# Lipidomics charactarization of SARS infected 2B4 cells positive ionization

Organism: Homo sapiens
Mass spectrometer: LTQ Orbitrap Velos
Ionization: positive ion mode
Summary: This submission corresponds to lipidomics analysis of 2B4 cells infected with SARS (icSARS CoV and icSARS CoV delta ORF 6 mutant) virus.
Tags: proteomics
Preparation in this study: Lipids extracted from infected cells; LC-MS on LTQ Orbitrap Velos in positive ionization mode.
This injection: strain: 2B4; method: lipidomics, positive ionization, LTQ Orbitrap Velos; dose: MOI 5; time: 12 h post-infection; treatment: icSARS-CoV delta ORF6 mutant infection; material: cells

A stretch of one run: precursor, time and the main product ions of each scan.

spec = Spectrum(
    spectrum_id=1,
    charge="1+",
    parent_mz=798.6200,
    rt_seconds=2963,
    peaks=[(184.018, 100), (184.990, 18), (657.593, 13), (186.012, 4), (755.549, 3), (739.592, 3)]
)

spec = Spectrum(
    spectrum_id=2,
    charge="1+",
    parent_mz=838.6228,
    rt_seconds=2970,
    peaks=[(184.024, 100), (653.601, 88), (778.616, 25), (779.586, 13), (185.005, 6), (654.570, 6), (652.656, 2), (524.402, 2), (655.625, 2)]
)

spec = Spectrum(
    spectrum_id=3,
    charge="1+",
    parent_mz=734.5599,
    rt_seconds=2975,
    peaks=[(184.022, 100), (294.299, 14), (184.924, 6)]
)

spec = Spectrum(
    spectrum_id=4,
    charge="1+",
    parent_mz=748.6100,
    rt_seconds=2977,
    peaks=[(184.035, 100), (185.022, 22), (364.255, 11), (186.013, 8), (385.309, 4), (730.542, 3)]
)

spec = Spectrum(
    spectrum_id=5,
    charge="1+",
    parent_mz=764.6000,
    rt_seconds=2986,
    peaks=[(184.072, 100), (185.076, 25), (186.076, 10)]
)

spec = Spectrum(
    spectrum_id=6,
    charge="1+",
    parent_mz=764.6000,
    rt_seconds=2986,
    peaks=[(183.988, 100), (184.976, 28), (185.981, 11), (623.557, 2), (378.223, 2)]
)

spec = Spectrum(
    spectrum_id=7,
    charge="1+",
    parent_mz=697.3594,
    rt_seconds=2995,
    peaks=[(323.299, 100), (680.273, 85), (339.986, 22), (305.279, 16), (641.555, 5), (678.816, 2)]
)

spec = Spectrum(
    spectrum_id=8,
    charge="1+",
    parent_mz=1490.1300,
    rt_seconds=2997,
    peaks=[(746.682, 100), (744.652, 68), (772.658, 37), (758.671, 25), (718.678, 24), (732.614, 20), (760.700, 16), (786.562, 11), (720.675, 10), (730.683, 8), (927.727, 7), (1431.107, 6), (770.791, 5), (784.709, 4)]
)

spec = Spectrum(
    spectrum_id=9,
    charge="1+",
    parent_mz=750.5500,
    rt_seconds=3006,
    peaks=[(364.241, 100), (390.286, 73), (387.295, 48), (392.264, 45), (732.576, 36), (707.522, 21), (361.269, 19), (609.564, 16), (359.242, 12), (184.015, 7), (365.226, 6), (266.238, 3), (185.086, 3), (366.315, 2)]
)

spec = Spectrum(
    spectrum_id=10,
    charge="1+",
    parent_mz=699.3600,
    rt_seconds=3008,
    peaks=[(682.332, 100), (323.297, 60), (325.319, 38), (324.323, 26), (342.006, 14), (681.507, 11), (305.373, 9), (340.000, 8), (306.348, 4), (341.086, 4)]
)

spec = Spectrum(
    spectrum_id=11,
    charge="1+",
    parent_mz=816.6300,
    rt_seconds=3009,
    peaks=[(183.997, 100), (184.969, 20), (631.579, 16), (432.306, 12), (757.528, 10), (186.056, 6), (385.225, 3), (675.617, 3), (798.597, 2)]
)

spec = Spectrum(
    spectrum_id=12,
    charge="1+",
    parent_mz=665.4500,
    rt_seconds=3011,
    peaks=[(609.393, 100), (553.331, 99), (552.328, 41), (665.455, 37), (608.390, 20), (497.268, 8), (496.265, 5), (551.323, 5)]
)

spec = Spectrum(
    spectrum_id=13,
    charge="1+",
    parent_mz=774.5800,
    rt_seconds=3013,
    peaks=[(183.995, 100), (633.581, 30), (731.517, 22), (184.987, 10), (390.237, 10), (385.237, 3), (632.575, 3), (186.005, 3), (631.546, 2)]
)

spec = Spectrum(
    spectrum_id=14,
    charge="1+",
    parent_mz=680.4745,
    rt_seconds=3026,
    peaks=[(624.449, 100), (311.293, 95), (662.554, 38), (663.613, 36), (184.091, 17), (623.443, 16), (537.443, 15), (369.363, 13), (370.375, 9), (568.494, 8), (671.930, 8), (539.610, 7), (606.400, 7), (500.555, 6)]
)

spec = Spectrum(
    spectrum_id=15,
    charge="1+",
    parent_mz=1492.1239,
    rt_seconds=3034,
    peaks=[(760.626, 100), (746.638, 99), (732.611, 70), (772.713, 23), (605.680, 19), (720.692, 17), (774.730, 12), (972.759, 11), (1433.291, 11), (971.772, 11), (758.615, 11), (929.760, 11), (788.612, 9), (704.568, 9)]
)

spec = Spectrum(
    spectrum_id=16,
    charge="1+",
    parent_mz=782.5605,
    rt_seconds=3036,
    peaks=[(184.009, 100), (723.524, 89), (641.592, 89), (640.602, 27), (627.567, 15), (599.524, 14), (639.611, 6), (722.578, 5), (613.592, 3), (642.225, 3)]
)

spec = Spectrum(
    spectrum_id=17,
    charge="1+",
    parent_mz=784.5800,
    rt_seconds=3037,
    peaks=[(184.019, 100), (725.537, 40), (724.561, 20), (643.586, 19), (629.584, 6), (601.613, 6), (184.991, 4), (600.546, 3), (741.527, 2)]
)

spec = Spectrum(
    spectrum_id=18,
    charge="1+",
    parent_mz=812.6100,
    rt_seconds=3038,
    peaks=[(184.000, 100), (627.551, 50), (752.569, 32), (753.562, 17), (184.989, 9), (794.720, 8), (628.531, 6), (751.661, 3), (793.725, 3), (629.546, 3)]
)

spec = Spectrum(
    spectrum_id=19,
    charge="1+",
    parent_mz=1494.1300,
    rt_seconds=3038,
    peaks=[(760.619, 100), (734.634, 87), (788.606, 42), (762.696, 39), (732.676, 35), (748.638, 31), (706.549, 30), (747.641, 25), (761.679, 23), (746.698, 21), (774.647, 18), (1435.208, 17), (733.713, 12), (720.742, 10)]
)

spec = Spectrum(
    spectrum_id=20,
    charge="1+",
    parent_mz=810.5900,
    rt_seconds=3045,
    peaks=[(751.558, 100), (183.994, 95), (627.574, 17), (655.628, 10), (750.583, 6), (625.518, 6), (669.603, 3), (184.936, 3), (752.577, 3)]
)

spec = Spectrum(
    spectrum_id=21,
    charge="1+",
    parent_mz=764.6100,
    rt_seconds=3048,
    peaks=[(184.027, 100), (185.011, 27), (186.005, 12), (623.529, 6), (378.259, 4)]
)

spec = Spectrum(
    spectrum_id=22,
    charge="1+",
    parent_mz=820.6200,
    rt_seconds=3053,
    peaks=[(184.031, 100), (679.597, 63), (761.597, 33), (762.559, 4), (552.424, 4), (635.666, 3), (760.619, 3), (185.093, 3), (549.554, 2)]
)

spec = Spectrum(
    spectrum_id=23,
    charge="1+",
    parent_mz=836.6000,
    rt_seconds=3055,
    peaks=[(651.568, 100), (184.022, 74), (777.586, 25), (653.558, 6), (184.907, 5), (776.596, 4), (652.226, 3), (778.558, 3)]
)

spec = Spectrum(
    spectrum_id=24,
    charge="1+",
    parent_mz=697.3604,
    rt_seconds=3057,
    peaks=[(323.317, 100), (680.273, 97), (339.987, 26), (305.294, 17), (641.535, 3)]
)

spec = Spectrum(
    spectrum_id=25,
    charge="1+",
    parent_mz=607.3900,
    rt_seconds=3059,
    peaks=[(551.339, 100), (266.235, 10), (265.240, 9), (495.291, 9), (267.243, 5), (552.023, 4), (268.258, 3), (532.557, 2)]
)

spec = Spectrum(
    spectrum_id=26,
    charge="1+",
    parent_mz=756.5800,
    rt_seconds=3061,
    peaks=[(184.072, 100), (364.290, 35), (365.293, 21), (363.287, 19), (393.293, 8), (146.981, 5), (95.085, 5), (295.317, 5), (392.290, 4), (294.313, 4), (394.295, 4), (109.100, 4), (296.320, 3), (93.069, 2)]
)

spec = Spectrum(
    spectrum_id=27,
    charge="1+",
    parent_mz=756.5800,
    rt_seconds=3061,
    peaks=[(393.305, 100), (392.307, 66), (394.310, 59), (364.286, 36), (615.605, 32), (738.630, 31), (365.288, 27), (363.298, 18), (697.557, 17), (184.041, 12), (366.273, 5), (391.369, 3), (614.627, 2), (573.529, 2)]
)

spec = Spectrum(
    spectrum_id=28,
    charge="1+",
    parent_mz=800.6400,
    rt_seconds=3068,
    peaks=[(184.015, 100), (757.543, 27), (184.989, 18), (659.595, 11), (782.765, 5), (185.999, 5), (677.622, 3), (741.597, 2)]
)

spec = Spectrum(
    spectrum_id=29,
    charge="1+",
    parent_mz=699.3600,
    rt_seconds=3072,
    peaks=[(682.186, 100), (323.291, 53), (325.355, 27), (324.296, 23), (341.981, 14), (280.269, 13), (643.535, 9), (305.278, 8), (340.009, 8), (281.258, 6), (307.350, 6), (294.350, 5), (340.995, 4), (680.976, 4)]
)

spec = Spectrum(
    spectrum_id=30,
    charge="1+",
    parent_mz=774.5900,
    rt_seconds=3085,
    peaks=[(184.016, 100), (633.568, 20), (731.523, 13), (390.249, 13), (185.015, 8), (385.257, 4), (186.014, 2), (632.585, 2)]
)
